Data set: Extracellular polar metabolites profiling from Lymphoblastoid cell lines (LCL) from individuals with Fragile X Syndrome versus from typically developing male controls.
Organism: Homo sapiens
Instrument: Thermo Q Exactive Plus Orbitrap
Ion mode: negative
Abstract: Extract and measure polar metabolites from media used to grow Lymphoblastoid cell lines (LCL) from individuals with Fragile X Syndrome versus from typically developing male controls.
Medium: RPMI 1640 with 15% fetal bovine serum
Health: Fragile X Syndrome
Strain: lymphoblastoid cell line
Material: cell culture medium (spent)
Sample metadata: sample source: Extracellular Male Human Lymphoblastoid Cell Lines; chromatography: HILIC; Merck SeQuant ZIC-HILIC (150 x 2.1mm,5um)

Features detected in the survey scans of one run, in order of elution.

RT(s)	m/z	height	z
858	162.030	4.5e4	-
858	199.073	4.4e4	-
860	243.100	5.7e4	-
860	132.983	5.5e4	-
860	176.082	5.3e4	-
862	83.024	4.2e5	-
862	243.100	6.7e4	-
862	237.089	4.9e4	-
864	199.133	4.5e4	-
865	150.066	2.0e5	-
865	117.020	5.7e4	-
865	151.062	5.3e4	-
865	231.006	4.4e4	-
867	143.107	3.2e5	-
871	117.927	3.9e5	-
871	98.023	3.8e5	-
873	94.003	7.9e4	-
873	160.062	6.4e4	-
876	117.927	4.2e5	-
880	98.023	4.0e5	-
880	75.993	4.9e4	-
881	129.091	2.1e5	1
881	82.040	2.1e5	-
881	150.066	2.0e5	-
881	94.003	1.4e5	-
881	188.057	9.2e4	-
881	117.020	9.1e4	-
881	135.030	7.9e4	-
881	132.019	7.8e4	-
881	161.082	7.2e4	-
881	204.088	6.6e4	-
881	142.040	5.9e4	-
881	160.062	5.8e4	-
881	137.046	5.6e4	-
881	177.041	5.6e4	-
881	199.073	5.0e4	-
881	226.073	4.9e4	-
881	218.068	4.7e4	-
881	176.057	4.7e4	-
881	148.062	4.4e4	-
